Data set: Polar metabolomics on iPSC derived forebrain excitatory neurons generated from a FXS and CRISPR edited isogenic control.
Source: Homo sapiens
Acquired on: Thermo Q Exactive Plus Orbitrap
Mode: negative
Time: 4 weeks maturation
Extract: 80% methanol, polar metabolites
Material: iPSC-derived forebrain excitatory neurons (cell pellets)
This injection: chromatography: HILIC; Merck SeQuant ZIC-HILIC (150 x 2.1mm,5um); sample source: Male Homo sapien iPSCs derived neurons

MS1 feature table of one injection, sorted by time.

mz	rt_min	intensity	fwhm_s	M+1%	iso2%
149.054	6.71	5.7e4	27	-	-
220.084	6.71	5.7e4	20	-	-
197.057	6.71	4.5e4	7	-	-
131.060	6.71	4.0e4	7	-	-
112.050	6.71	4.0e4	19	-	-
256.084	6.71	3.7e4	22	-	-
94.037	6.71	3.5e4	7	-	-
322.069	6.71	8.9e4	6	-	-
165.077	6.73	1.0e5	43	-	-
116.066	6.73	9.2e4	12	-	-
144.019	6.73	5.7e4	20	-	-
211.097	6.73	5.5e4	90	-	-
123.901	6.73	4.3e4	56	-	-
116.034	6.73	4.3e4	19	-	-
182.056	6.73	4.0e4	6	-	-
113.023	6.73	4.0e4	14	-	-
137.071	6.73	3.7e4	36	-	-
152.082	6.73	3.3e4	14	-	-
84.027	6.73	3.3e4	7	-	-
199.098	6.73	3.2e4	12	-	-
217.109	6.73	3.2e4	6	-	-
325.985	6.74	3.4e4	13	-	-
79.956	6.76	5.9e4	45	-	-
100.003	6.76	4.3e4	16	-	-
252.032	6.76	3.1e4	12	-	-
154.946	6.78	2.1e5	77	-	-
260.013	6.78	9.8e4	13	-	-
114.050	6.78	7.6e4	6	-	-
199.033	6.78	6.3e4	16	-	-
192.087	6.81	8.1e4	16	-	-
139.006	6.81	6.1e4	78	-	-
188.023	6.81	5.7e4	19	-	-
340.104	6.81	4.6e4	14	-	-
269.099	6.81	4.6e4	17	-	-
325.070	6.81	3.5e4	17	-	-
185.154	6.81	3.5e4	10	-	-
306.120	6.81	8.6e4	17	7	-
95.979	6.83	1.4e5	100	-	-
288.022	6.83	5.8e4	12	-	-
134.972	6.83	5.5e4	9	-	-
90.985	6.83	4.9e4	11	-	-
106.036	6.83	4.4e4	23	-	-
178.073	6.83	4.3e4	16	-	-
212.039	6.83	4.3e4	16	-	-
78.966	6.83	4.2e4	24	-	-
168.033	6.83	4.0e4	16	-	-
137.054	6.83	4.0e4	20	-	-
281.116	6.83	3.8e4	18	-	-
106.043	6.83	3.4e4	7	-	-
265.121	6.83	3.4e4	7	-	-
235.121	6.85	1.9e5	91	-	-
114.051	6.85	1.8e5	11	-	-
132.029	6.85	9.2e4	17	-	-
172.046	6.85	8.3e4	20	-	-
203.013	6.85	5.2e4	42	-	-
77.968	6.85	4.8e4	74	-	-
265.148	6.85	4.1e4	68	-	-
205.092	6.85	3.5e4	20	-	-
102.018	6.85	3.5e4	19	-	-
228.016	6.85	3.3e4	13	-	-
238.128	6.86	8.9e4	43	5	-
325.144	6.86	5.5e4	16	-	-
152.001	6.88	2.2e5	69	-	-
165.091	6.88	9.6e4	98	-	-
154.047	6.88	7.5e4	17	-	-
119.043	6.88	6.1e4	22	-	-
272.078	6.88	6.0e4	14	-	-
140.985	6.88	4.9e4	53	-	-
192.077	6.88	4.2e4	14	-	-
123.066	6.88	3.9e4	16	-	-
291.094	6.88	3.7e4	13	-	-
153.066	6.88	3.6e4	10	-	-
146.965	6.90	2.0e5	43	-	-
117.020	6.90	1.5e5	9	-	-
115.052	6.90	1.0e5	11	-	-
96.976	6.90	9.8e4	94	-	-
221.154	6.90	7.1e4	84	-	-
317.112	6.90	6.1e4	14	-	-
122.054	6.90	4.8e4	53	-	-
186.041	6.90	4.3e4	9	-	-
174.954	6.90	4.1e4	33	-	-
141.030	6.90	3.9e4	11	-	-
106.048	6.90	3.6e4	26	-	-
72.008	6.90	3.6e4	36	-	-
138.022	6.93	8.8e4	10	-	-
163.039	6.93	6.9e4	23	-	-
192.066	6.93	5.8e4	55	-	-
339.094	6.93	4.5e4	12	-	-
185.154	6.93	3.5e4	35	-	-
114.051	6.95	1.7e5	9	-	-
200.023	6.95	1.1e5	17	-	-
212.057	6.95	7.1e4	39	-	-
114.095	6.95	5.8e4	7	-	-
146.046	6.95	5.4e4	12	-	-
189.089	6.95	5.0e4	17	-	-
195.067	6.95	4.6e4	10	-	-
131.043	6.95	4.6e4	11	-	-
94.037	6.95	3.9e4	38	-	-
126.030	6.95	3.9e4	14	-	-
127.075	6.95	3.5e4	26	-	-
112.050	6.95	3.2e4	12	-	-
391.155	6.95	6.8e4	13	-	-
383.123	6.97	1.5e5	10	17	-
265.044	6.98	1.4e5	11	-	-
354.032	6.98	7.7e4	10	9	-
242.041	7.00	1.3e5	17	19	-
105.018	7.00	9.4e4	17	-	-
171.999	7.00	6.9e4	17	-	-
405.105	7.00	6.8e4	11	15	-
308.013	7.00	6.3e4	17	-	-
419.155	7.00	5.3e4	13	-	-
135.049	7.00	3.2e4	9	-	-
170.081	7.02	4.7e4	32	-	-
167.107	7.02	4.6e4	37	-	-
281.151	7.02	4.4e4	113	-	-
133.991	7.02	4.3e4	12	-	-
217.084	7.02	4.0e4	17	-	-
78.966	7.02	3.5e4	26	-	-
341.109	7.02	3.4e4	43	-	-
301.077	7.05	1.5e5	14	7	-
172.992	7.05	8.7e4	19	-	-
198.088	7.05	8.2e4	20	-	-
156.066	7.05	3.8e4	30	-	-
154.098	7.09	5.3e4	19	-	-
160.070	7.09	4.1e4	19	-	-
186.067	7.09	4.1e4	10	-	-
84.027	7.09	3.6e4	17	-	-
238.081	7.12	1.5e5	14	-	-
253.086	7.12	9.8e4	16	-	-
136.039	7.12	3.3e4	10	-	-
123.044	7.14	9.1e4	259	-	-
207.088	7.14	4.6e4	6	-	-
72.992	7.14	3.4e4	26	-	-
206.068	7.14	3.2e4	6	-	-
260.063	7.17	3.9e4	14	-	-
188.939	7.17	3.5e4	17	-	-
228.932	7.19	9.5e4	18	-	-
100.984	7.19	8.6e4	97	-	-
173.957	7.19	6.1e4	77	-	-
229.048	7.19	3.9e4	12	-	-
237.871	7.19	3.4e4	14	-	-
196.935	7.21	3.2e4	7	-	-
117.019	7.24	1.6e5	4	-	-
74.992	7.24	1.0e5	30	-	-
219.088	7.24	6.4e4	85	-	-
144.019	7.24	6.4e4	20	-	-
119.043	7.24	5.8e4	20	-	-
115.050	7.24	5.6e4	37	-	-
84.019	7.24	5.3e4	17	-	-
220.084	7.24	5.1e4	3	-	-
181.051	7.24	5.0e4	16	-	-
195.067	7.24	4.5e4	13	-	-
149.082	7.24	4.5e4	13	-	-
106.048	7.24	4.4e4	7	-	-
187.081	7.24	4.4e4	17	-	-
106.036	7.24	4.4e4	12	-	-
137.986	7.24	4.3e4	12	-	-
139.014	7.24	4.3e4	16	-	-
188.082	7.24	4.0e4	12	-	-
234.099	7.24	4.0e4	4	-	-
178.073	7.24	4.0e4	7	-	-
262.908	7.24	3.9e4	14	-	-
312.011	7.24	3.8e4	16	-	-
121.059	7.24	3.7e4	10	-	-
174.041	7.24	3.7e4	12	-	-
93.044	7.24	3.7e4	27	-	-
137.071	7.24	3.6e4	12	-	-
205.092	7.24	3.6e4	7	-	-
270.111	7.24	3.6e4	4	-	-
131.060	7.24	3.6e4	12	-	-
252.090	7.24	3.4e4	4	-	-
226.085	7.24	3.3e4	4	-	-
280.132	7.24	3.1e4	4	-	-
162.959	7.26	1.6e5	20	-	-
122.966	7.26	6.0e4	26	-	-
222.915	7.26	5.9e4	13	-	-
122.054	7.26	4.4e4	9	-	-
141.030	7.26	4.1e4	17	-	-
92.032	7.26	3.5e4	16	-	-
164.065	7.26	3.4e4	26	-	-
90.970	7.29	2.3e5	88	-	-
140.977	7.29	4.2e4	16	-	-
246.930	7.29	3.4e4	13	-	-
117.020	7.31	1.1e5	6	-	-
156.942	7.31	7.9e4	19	-	-
180.957	7.31	6.0e4	19	-	-
146.046	7.31	5.1e4	10	-	-
220.007	7.31	4.1e4	12	-	-
140.965	7.31	3.9e4	9	-	-
153.066	7.31	3.5e4	16	-	-
164.057	7.31	3.2e4	6	-	-
287.052	7.33	7.0e4	13	6	-
115.002	7.33	4.5e4	29	-	-
71.012	7.33	4.4e4	35	-	-
249.016	7.33	3.5e4	6	-	-
204.031	7.36	3.2e4	7	-	-
180.925	7.38	3.4e4	6	-	-
221.997	7.41	8.6e4	7	-	-
223.994	7.41	3.5e4	5	-	-
142.916	7.41	3.3e4	7	-	-
224.013	7.41	4.2e4	6	-	-
260.980	7.43	5.5e4	6	-	-
74.961	7.43	3.6e4	20	-	-
257.819	7.46	1.1e5	2	-	-
255.822	7.46	9.7e4	3	-	-
119.946	7.46	5.5e4	14	-	-
258.982	7.46	3.4e4	10	-	-
193.073	7.48	1.0e5	13	-	-
212.883	7.48	9.9e4	12	-	-
100.003	7.48	5.0e4	9	-	-
256.836	7.48	3.2e4	6	-	-
230.068	7.48	6.0e4	6	-	-
258.837	7.48	4.5e4	8	-	-
213.089	7.50	2.3e5	12	-	-
201.077	7.50	2.2e5	12	-	-
119.024	7.50	2.2e5	12	-	-
184.062	7.50	2.2e5	12	-	-
217.030	7.50	2.2e5	14	-	-
216.089	7.50	2.1e5	13	-	-
117.020	7.50	2.0e5	6	-	-
225.089	7.50	2.0e5	7	-	-
214.073	7.50	2.0e5	13	-	-
190.072	7.50	2.0e5	19	-	-
123.019	7.50	1.8e5	10	-	-
152.046	7.50	1.8e5	9	-	-
158.046	7.50	1.7e5	12	-	-
164.046	7.50	1.7e5	12	-	-
94.003	7.50	1.7e5	6	-	-
183.067	7.50	1.6e5	12	-	-
191.057	7.50	1.6e5	12	-	-
160.062	7.50	1.6e5	12	-	-
228.089	7.50	1.6e5	11	-	-
212.094	7.50	1.6e5	13	-	-
120.019	7.50	1.6e5	10	-	-
200.094	7.50	1.6e5	13	-	-
185.083	7.50	1.5e5	12	-	-
150.030	7.50	1.5e5	12	-	-
156.056	7.50	1.4e5	13	-	-
174.078	7.50	1.4e5	14	-	-
162.078	7.50	1.4e5	12	-	-
211.073	7.50	1.4e5	12	-	-
169.051	7.50	1.4e5	12	-	-
134.071	7.50	1.4e5	7	-	-
159.030	7.50	1.3e5	9	-	-
178.061	7.50	1.3e5	12	-	-
114.018	7.50	1.3e5	12	-	-
147.030	7.50	1.3e5	10	-	-
203.093	7.50	1.3e5	10	-	-
191.093	7.50	1.3e5	12	-	-
155.035	7.50	1.3e5	12	-	-
243.100	7.50	1.3e5	11	5	-
142.040	7.50	1.2e5	10	-	-
139.050	7.50	1.2e5	12	-	-
174.066	7.50	1.2e5	14	-	-
164.082	7.50	1.1e5	12	-	-
135.067	7.50	1.1e5	12	-	-
230.104	7.50	1.1e5	14	-	-
138.030	7.50	1.1e5	13	-	-
89.013	7.50	1.1e5	13	-	-
119.060	7.50	1.1e5	13	-	-
151.062	7.50	1.1e5	12	-	-
242.104	7.50	1.1e5	11	6	6
104.024	7.50	1.1e5	7	-	-
148.062	7.50	1.1e5	7	-	-
137.046	7.50	1.1e5	6	-	-
170.046	7.50	1.1e5	7	-	-
169.833	7.50	1.1e5	10	-	-
199.062	7.50	1.1e5	10	-	-
239.105	7.50	1.0e5	6	-	-
158.071	7.50	1.0e5	12	-	-
140.045	7.50	1.0e5	13	-	-
185.046	7.50	1.0e5	10	-	-
143.035	7.50	1.0e5	7	-	-
226.073	7.50	9.9e4	6	-	-
229.084	7.50	9.8e4	6	-	-
199.073	7.50	9.7e4	12	-	-
182.046	7.50	9.7e4	12	-	-
205.073	7.50	9.7e4	12	-	-
76.003	7.50	9.3e4	6	-	-
241.084	7.50	8.9e4	10	-	-
227.105	7.50	8.9e4	4	-	-
188.093	7.50	8.8e4	48	-	-
255.100	7.50	8.8e4	22	-	-
240.089	7.50	8.8e4	6	-	-
187.073	7.50	8.6e4	12	-	-
172.051	7.50	8.3e4	12	-	-
135.019	7.50	8.2e4	13	-	-
144.019	7.50	8.1e4	6	-	-
94.040	7.50	8.0e4	12	-	-
201.089	7.50	8.0e4	9	-	-
167.020	7.50	7.9e4	10	-	-
215.093	7.50	7.8e4	13	-	-
203.057	7.50	7.8e4	13	-	-
177.041	7.50	7.7e4	13	-	-
252.884	7.50	7.5e4	8	-	-
218.104	7.50	7.3e4	12	-	-
224.094	7.50	7.3e4	13	-	-
223.073	7.50	7.0e4	10	-	-
212.057	7.50	6.8e4	10	-	-
217.072	7.50	6.7e4	13	-	-
245.114	7.50	6.6e4	18	7	-
252.100	7.50	6.6e4	12	-	-
149.035	7.50	6.5e4	13	-	-
174.828	7.50	6.5e4	10	-	-
146.046	7.50	6.5e4	6	-	-
209.787	7.50	6.4e4	9	-	-
115.029	7.50	6.4e4	10	-	-
117.045	7.50	6.3e4	12	-	-
219.088	7.50	6.3e4	13	-	-
257.116	7.50	6.3e4	12	-	-
171.831	7.50	6.3e4	12	-	-
162.030	7.50	6.3e4	23	-	-
218.068	7.50	6.2e4	10	-	-
97.003	7.50	6.1e4	7	-	-
123.030	7.50	6.1e4	7	-	-
220.084	7.50	6.1e4	11	-	-
217.084	7.50	6.0e4	6	-	-
283.030	7.50	6.0e4	8	-	-
282.111	7.50	5.9e4	7	-	-
227.069	7.50	5.9e4	12	-	-
153.030	7.50	5.9e4	10	-	-
244.084	7.50	5.8e4	11	-	-
258.100	7.50	5.5e4	4	-	-
190.062	7.50	5.5e4	7	-	-
229.072	7.50	5.4e4	13	-	-
168.041	7.50	5.4e4	7	-	-
189.041	7.50	5.3e4	9	-	-
197.083	7.50	5.2e4	9	-	-
236.105	7.50	5.2e4	12	-	-
207.088	7.50	5.1e4	7	-	-
246.100	7.50	5.0e4	14	-	-
231.088	7.50	4.7e4	4	-	-
259.095	7.50	4.7e4	4	-	-
250.085	7.50	4.6e4	4	-	-
278.116	7.50	4.5e4	6	-	-
240.100	7.50	4.3e4	4	-	-
234.099	7.50	4.3e4	6	-	-
155.045	7.50	4.1e4	38	-	-
238.085	7.50	3.8e4	6	-	-
224.058	7.50	3.8e4	4	-	-
308.127	7.50	3.6e4	4	-	-
195.067	7.50	3.6e4	6	-	-
256.084	7.50	3.4e4	6	-	-
252.089	7.50	3.4e4	4	-	-
263.105	7.50	3.3e4	4	-	-
244.120	7.50	3.2e4	4	-	-
255.837	7.50	3.2e4	7	-	-
279.100	7.50	3.2e4	4	-	-
278.929	7.50	3.2e4	14	-	-
285.111	7.50	3.2e4	4	-	-
254.882	7.51	6.0e4	9	-	-
267.100	7.51	5.1e4	16	-	-
157.907	7.53	1.5e5	17	-	-
163.024	7.53	1.1e5	10	-	-
257.925	7.53	8.3e4	14	-	-
331.919	7.53	8.2e4	10	-	-
417.180	7.53	7.7e4	12	20	-
211.931	7.53	7.6e4	10	-	-
262.996	7.53	6.6e4	6	-	-
311.045	7.53	6.3e4	9	-	-
239.003	7.53	4.4e4	7	-	-
126.030	7.53	4.3e4	6	-	-
332.860	7.53	3.5e4	6	-	-
221.104	7.53	3.4e4	4	-	-
230.801	7.53	3.2e4	10	-	-
332.916	7.53	1.5e5	10	10	7
329.153	7.53	4.0e4	10	-	-
209.934	7.55	1.9e5	10	-	-
329.923	7.55	9.4e4	9	-	-
182.824	7.55	7.6e4	10	-	-
127.025	7.55	7.4e4	12	-	-
103.002	7.55	7.0e4	10	-	-
260.998	7.55	5.6e4	7	-	-
259.921	7.55	5.2e4	13	-	-
315.905	7.55	3.5e4	9	-	-
275.935	7.56	6.4e4	12	-	-
277.931	7.56	4.4e4	13	12	-
335.902	7.56	3.8e4	10	-	-
295.932	7.56	3.2e4	7	-	-
140.871	7.58	1.6e5	12	-	-
336.899	7.58	1.6e5	10	30	14
178.071	7.58	1.1e5	10	-	-
311.912	7.58	1.1e5	13	-	-
110.925	7.58	9.8e4	23	-	-
253.086	7.58	8.6e4	12	-	-
293.055	7.58	7.9e4	8	10	41
177.859	7.58	7.1e4	26	-	-
184.822	7.58	4.7e4	6	-	-
281.980	7.58	4.7e4	9	-	-
127.014	7.58	3.8e4	6	-	-
293.936	7.58	3.4e4	9	-	-
72.992	7.58	3.2e4	6	-	-
396.865	7.58	3.1e4	13	25	-
283.977	7.58	3.2e4	9	-	-
166.061	7.60	2.2e5	16	-	-
155.910	7.60	2.0e5	16	19	-
287.912	7.60	1.4e5	16	-	-
406.903	7.60	9.3e4	7	21	11
112.922	7.60	7.5e4	23	-	-
110.975	7.60	7.2e4	12	-	-
